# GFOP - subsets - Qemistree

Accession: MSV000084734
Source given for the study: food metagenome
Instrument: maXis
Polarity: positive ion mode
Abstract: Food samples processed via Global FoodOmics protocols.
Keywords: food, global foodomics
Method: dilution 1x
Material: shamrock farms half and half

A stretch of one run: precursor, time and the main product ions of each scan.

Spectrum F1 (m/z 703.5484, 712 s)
VS (above 60% of base peak) | 701.533, 703.547
M (5-25%) | 293.208, 319.223, 613.483
W (below 5%) | 615.497, 383.314, 409.333, 321.239, 445.293, 614.492, 419.279, 447.306, 431.314

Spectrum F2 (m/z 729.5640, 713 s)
VS (above 60% of base peak) | 729.562, 727.547
M (5-25%) | 319.222, 321.240, 445.291, 639.495, 641.511, 447.306
W (below 5%) | 409.326, 317.208, 590.488, 611.468, 640.497, 685.439, 291.193, 642.517, 431.315, 322.242

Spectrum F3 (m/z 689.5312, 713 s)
VS (above 60% of base peak) | 689.533
M (5-25%) | 629.474, 686.445, 601.484, 321.240, 335.258, 293.206, 630.475, 369.300, 279.191
W (below 5%) | 397.331, 687.136, 461.323, 686.116, 603.506, 686.777, 603.460, 687.448, 447.307, 336.259, 80.946, 419.278, 433.286

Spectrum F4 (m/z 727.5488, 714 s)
VS (above 60% of base peak) | 727.549
M (5-25%) | 319.223, 447.311, 589.477, 641.513, 639.496, 409.330, 445.291
W (below 5%) | 321.237, 317.208, 611.466, 656.501, 685.438, 640.501, 471.310, 446.299, 603.457, 590.482, 411.339, 448.313, 291.189, 591.469, 725.542, 437.370, 612.473, 318.217, 95.083, 472.312

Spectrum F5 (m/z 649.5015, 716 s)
VS (above 60% of base peak) | 649.502
M (5-25%) | 495.439, 517.419, 155.065, 496.446, 421.291, 299.220, 327.255, 393.263
W (below 5%) | 518.427, 647.486, 449.324, 355.286, 211.203, 155.143, 328.255, 183.173, 497.438, 95.083, 239.238, 394.268, 450.331

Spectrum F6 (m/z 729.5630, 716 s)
VS (above 60% of base peak) | 729.564, 727.550
M (5-25%) | 319.223, 317.208, 447.308
W (below 5%) | 321.239, 445.294, 641.506, 563.462, 639.497, 409.331, 411.349, 471.310, 611.465, 685.433

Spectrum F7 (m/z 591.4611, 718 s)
VS (above 60% of base peak) | 591.460
S (25-60%) | 589.481
M (5-25%) | 310.310, 397.336, 369.299, 299.218, 425.367, 363.244, 447.344, 309.328, 341.265, 439.379, 453.392
W (below 5%) | 411.350, 588.541, 479.412

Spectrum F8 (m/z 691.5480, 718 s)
VS (above 60% of base peak) | 689.537, 691.545
M (5-25%) | 601.484, 307.224, 71.085
W (below 5%) | 369.292, 293.214, 605.509, 383.314, 433.288, 435.304

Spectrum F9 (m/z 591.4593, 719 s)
VS (above 60% of base peak) | 591.459
S (25-60%) | 589.484
M (5-25%) | 310.309, 453.398, 481.425, 369.300, 327.253, 349.235, 299.224
W (below 5%) | 391.276, 327.335, 589.415, 397.335, 285.244, 503.406, 475.379

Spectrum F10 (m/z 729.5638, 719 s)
VS (above 60% of base peak) | 727.548, 729.564
M (5-25%) | 319.225, 317.207
W (below 5%) | 639.497, 409.332, 411.343, 471.309, 686.440, 641.507, 590.482, 321.238, 591.473, 331.257, 443.271, 447.301, 318.209

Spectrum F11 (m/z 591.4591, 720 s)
VS (above 60% of base peak) | 591.460
S (25-60%) | 589.481
M (5-25%) | 327.249, 481.423, 397.330, 453.389, 299.225, 310.309
W (below 5%) | 155.141, 475.385, 369.298, 313.236, 419.309, 503.408, 349.238, 425.366, 363.246, 482.424, 588.554, 341.262, 109.101, 311.316, 355.284, 71.086, 454.395, 476.370, 411.346, 285.240

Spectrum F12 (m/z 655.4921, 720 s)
VS (above 60% of base peak) | 655.492, 589.482
M (5-25%) | 590.487, 355.285, 545.457, 591.466, 568.441, 405.301, 567.434
W (below 5%) | 339.291, 467.408, 592.462, 406.308, 90.973, 546.471, 377.260

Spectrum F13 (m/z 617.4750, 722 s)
VS (above 60% of base peak) | 617.476, 615.495
S (25-60%) | 615.574
M (5-25%) | 540.005, 475.995, 479.408, 313.235, 477.985, 393.967

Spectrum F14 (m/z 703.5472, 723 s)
VS (above 60% of base peak) | 703.548
M (5-25%) | 701.535, 321.237, 293.208, 383.311
W (below 5%) | 475.339, 447.308, 588.468, 587.465, 319.220, 294.210, 411.348, 322.247, 448.315, 476.344, 559.428, 384.319, 323.251, 589.481, 503.369, 209.115, 615.497, 700.527, 291.188, 95.084, 265.172, 446.301, 505.382

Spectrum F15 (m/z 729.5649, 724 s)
VS (above 60% of base peak) | 729.565, 727.548
M (5-25%) | 319.222, 591.458
W (below 5%) | 445.296, 503.364, 409.336, 293.206, 447.312, 613.474, 639.491, 590.480, 411.346, 321.236, 685.439, 475.341, 317.204, 641.516, 446.298

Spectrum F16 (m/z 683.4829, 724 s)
VS (above 60% of base peak) | 615.497
S (25-60%) | 616.499
M (5-25%) | 617.495, 681.504, 383.311, 411.347
W (below 5%) | 618.487, 549.489

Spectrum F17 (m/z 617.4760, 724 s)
VS (above 60% of base peak) | 617.476, 615.495
M (5-25%) | 615.568, 540.004, 393.972, 477.993

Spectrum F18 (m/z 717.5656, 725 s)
VS (above 60% of base peak) | 717.564, 715.549
S (25-60%) | 649.500
M (5-25%) | 650.502, 319.223, 523.474, 309.206, 397.335, 335.256

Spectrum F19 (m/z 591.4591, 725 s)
VS (above 60% of base peak) | 591.460
M (5-25%) | 481.427, 327.252, 369.297, 503.408
W (below 5%) | 482.428, 299.221, 504.404, 383.313, 588.546, 335.221, 313.236, 109.099, 589.425, 349.234, 310.301, 397.326, 589.472, 328.258, 95.083

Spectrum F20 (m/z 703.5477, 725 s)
VS (above 60% of base peak) | 703.549
M (5-25%) | 293.207, 447.308, 701.529, 321.240
W (below 5%) | 587.461, 448.312, 411.348, 475.343, 383.316, 588.468, 425.328, 615.492, 322.244, 503.367, 323.257, 294.210, 565.485, 412.350, 384.311, 449.321, 531.407, 641.511, 477.356, 437.360, 433.331, 589.477, 559.437

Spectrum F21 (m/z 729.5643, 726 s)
VS (above 60% of base peak) | 729.564
M (5-25%) | 727.551, 591.463, 293.209, 447.310
W (below 5%) | 321.239, 613.474, 319.224, 409.332, 592.461, 641.511, 448.319, 614.472, 437.365, 615.492, 445.298, 590.483, 158.961, 685.441

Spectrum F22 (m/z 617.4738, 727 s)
VS (above 60% of base peak) | 617.476
M (5-25%) | 507.440, 615.579, 615.493, 540.005, 313.233
W (below 5%) | 508.452, 477.991, 314.237, 530.421, 395.317, 327.254, 415.978, 391.278, 529.414, 95.086, 431.317, 396.318, 409.322

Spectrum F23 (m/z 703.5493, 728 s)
VS (above 60% of base peak) | 703.549
M (5-25%) | 321.240, 447.309, 615.497, 701.533, 383.314
W (below 5%) | 293.210, 587.465, 616.499, 322.244, 448.309, 449.317, 411.350, 589.482, 384.319, 425.328, 323.253, 617.504, 593.518, 239.236, 295.223, 99.080, 294.211, 475.339, 549.490, 588.475, 419.274, 405.298

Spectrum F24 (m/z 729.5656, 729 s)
VS (above 60% of base peak) | 729.565
M (5-25%) | 321.239, 727.551, 447.309
W (below 5%) | 293.206, 641.511, 409.331, 613.480, 448.312, 642.513, 614.485, 322.244, 319.226, 591.458, 425.326, 437.359, 663.519, 501.354, 449.322, 595.474, 619.530, 592.466, 317.208, 411.345, 294.205, 620.533, 592.500, 323.252

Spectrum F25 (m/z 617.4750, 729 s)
VS (above 60% of base peak) | 617.476
M (5-25%) | 615.578, 615.499, 540.007, 507.444, 529.422, 339.255, 475.999
W (below 5%) | 353.269, 375.244, 522.456

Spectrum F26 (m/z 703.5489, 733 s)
VS (above 60% of base peak) | 703.549
M (5-25%) | 321.239, 615.496, 447.308, 383.314, 293.209
W (below 5%) | 616.495, 419.276, 411.346, 449.321, 322.242, 323.256, 617.510, 701.531, 448.313, 384.319, 295.222, 589.477, 587.463, 450.325, 405.299, 477.356, 265.178, 593.512, 433.329, 577.487, 425.331, 567.492

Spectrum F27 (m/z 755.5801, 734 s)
VS (above 60% of base peak) | 755.580
M (5-25%) | 319.223, 753.560
W (below 5%) | 639.480, 473.327, 437.359, 474.332, 321.238, 320.223, 471.299

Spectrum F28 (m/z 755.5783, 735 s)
VS (above 60% of base peak) | 755.579
M (5-25%) | 319.223, 473.324, 639.496
W (below 5%) | 437.360, 640.496, 753.562, 475.344, 320.223, 641.528, 689.528, 459.334, 474.330

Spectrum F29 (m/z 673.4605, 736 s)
VS (above 60% of base peak) | 605.476
S (25-60%) | 606.480
M (5-25%) | 603.495, 607.479, 383.313, 411.348, 433.326
W (below 5%) | 439.378, 355.284, 377.263, 155.144, 604.499, 183.175, 461.348, 670.515, 127.112

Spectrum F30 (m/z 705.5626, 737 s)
VS (above 60% of base peak) | 705.564, 703.549
M (5-25%) | 321.239, 615.492, 447.306, 383.315, 617.513
W (below 5%) | 449.323, 411.345, 323.256, 295.222, 293.207, 322.246, 421.293, 595.526, 448.311, 618.524, 433.328, 405.295, 384.317, 616.489

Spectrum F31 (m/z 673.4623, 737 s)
VS (above 60% of base peak) | 605.473
S (25-60%) | 606.479
M (5-25%) | 607.481, 439.374, 411.344
W (below 5%) | 377.266, 383.313, 603.492, 355.283, 433.327, 327.244, 90.977, 462.362, 155.137, 461.353

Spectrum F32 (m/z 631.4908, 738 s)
VS (above 60% of base peak) | 631.491
M (5-25%) | 327.249, 437.364, 465.400, 515.411, 493.432, 349.228, 487.372

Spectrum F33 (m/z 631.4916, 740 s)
VS (above 60% of base peak) | 631.491
M (5-25%) | 327.252, 465.396, 349.234, 437.364, 155.141
W (below 5%) | 494.424, 515.405, 328.259, 431.320, 493.423, 127.113, 487.375

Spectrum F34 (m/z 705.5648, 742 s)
VS (above 60% of base peak) | 705.566
M (5-25%) | 703.548, 383.316, 409.331
W (below 5%) | 323.255, 595.531, 617.517, 411.348, 618.516, 293.205, 449.322, 384.321, 427.339, 405.298, 587.468, 95.086, 265.252, 341.303, 295.225

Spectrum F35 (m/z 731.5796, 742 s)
VS (above 60% of base peak) | 731.580
S (25-60%) | 729.565
M (5-25%) | 319.223, 321.241
W (below 5%) | 643.526, 411.347, 409.327, 615.497, 449.322, 323.259, 641.517, 621.551, 473.324, 447.306, 445.292, 644.526, 320.228, 293.206, 503.377, 613.484, 475.342, 322.248, 437.354

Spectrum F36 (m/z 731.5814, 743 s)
VS (above 60% of base peak) | 731.580
S (25-60%) | 729.565
M (5-25%) | 319.225, 321.236
W (below 5%) | 643.528, 411.347, 323.256, 431.311, 475.340, 449.320, 641.517, 615.496, 409.331, 410.335, 621.545, 729.489, 644.520, 622.550, 445.290, 447.304, 616.502, 427.342, 322.244, 613.488, 99.077, 320.232

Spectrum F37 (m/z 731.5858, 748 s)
VS (above 60% of base peak) | 731.582
S (25-60%) | 729.565
M (5-25%) | 615.492, 319.222
W (below 5%) | 321.239, 475.344

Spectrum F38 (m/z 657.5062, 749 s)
VS (above 60% of base peak) | 657.508
M (5-25%) | 353.265, 381.302, 409.329, 355.286
W (below 5%) | 547.477, 569.458, 570.464

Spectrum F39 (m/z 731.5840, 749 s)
VS (above 60% of base peak) | 731.581
S (25-60%) | 729.562
M (5-25%) | 319.223, 321.246

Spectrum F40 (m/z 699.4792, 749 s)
VS (above 60% of base peak) | 631.491
S (25-60%) | 632.492
M (5-25%) | 633.495, 521.452, 327.247, 293.207, 543.446

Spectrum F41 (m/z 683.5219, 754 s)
VS (above 60% of base peak) | 683.523, 617.510
S (25-60%) | 618.515
M (5-25%) | 619.521
W (below 5%) | 429.300, 383.316

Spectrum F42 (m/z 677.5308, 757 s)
VS (above 60% of base peak) | 677.532
M (5-25%) | 523.473, 545.455, 421.294, 675.516, 327.254, 155.066, 524.474
W (below 5%) | 449.318, 355.286, 450.331, 211.203, 546.458, 573.483, 525.474, 551.503

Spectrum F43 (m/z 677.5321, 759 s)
VS (above 60% of base peak) | 677.533
M (5-25%) | 523.473, 421.292, 545.453, 524.477, 675.516, 155.066, 327.255, 546.460, 355.282, 449.325
W (below 5%) | 573.500, 383.317, 356.288, 551.499, 211.209, 525.482, 239.236, 549.495, 422.293

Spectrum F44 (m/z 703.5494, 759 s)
VS (above 60% of base peak) | 703.549
M (5-25%) | 549.484, 571.475, 701.533, 599.501, 577.516, 421.289, 155.067
W (below 5%) | 550.488, 327.248, 449.319, 475.337, 572.480, 355.286, 600.503

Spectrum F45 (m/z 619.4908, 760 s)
VS (above 60% of base peak) | 619.492
M (5-25%) | 540.006, 617.506, 477.992, 558.022, 125.987, 355.283, 327.244, 475.992, 341.270, 617.408, 349.233

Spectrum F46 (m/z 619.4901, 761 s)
VS (above 60% of base peak) | 619.491
S (25-60%) | 617.509, 540.008
M (5-25%) | 355.283, 509.457, 558.020, 477.986, 541.015

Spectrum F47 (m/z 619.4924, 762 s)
VS (above 60% of base peak) | 619.492
S (25-60%) | 617.512
M (5-25%) | 540.006, 369.303, 558.019, 477.986, 355.282, 377.264, 413.974, 509.459, 475.981, 341.271, 393.966

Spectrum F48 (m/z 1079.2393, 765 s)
VS (above 60% of base peak) | 1079.234
M (5-25%) | 283.262, 1077.718, 284.270
W (below 5%) | 1076.749, 1076.255

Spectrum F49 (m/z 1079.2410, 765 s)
VS (above 60% of base peak) | 1079.236
M (5-25%) | 283.261

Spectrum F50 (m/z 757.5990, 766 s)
VS (above 60% of base peak) | 757.594
M (5-25%) | 755.580, 321.239, 475.340, 641.512
W (below 5%) | 322.242, 476.366, 437.368, 619.530, 132.100, 473.320, 293.206, 476.336, 613.489

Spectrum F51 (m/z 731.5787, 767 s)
VS (above 60% of base peak) | 731.583
M (5-25%) | 729.566, 293.209, 321.238, 475.338, 411.348, 615.487
W (below 5%) | 294.211, 476.347, 323.256, 439.372, 559.434, 503.374, 412.357, 322.240, 265.252, 123.114, 433.332, 447.311
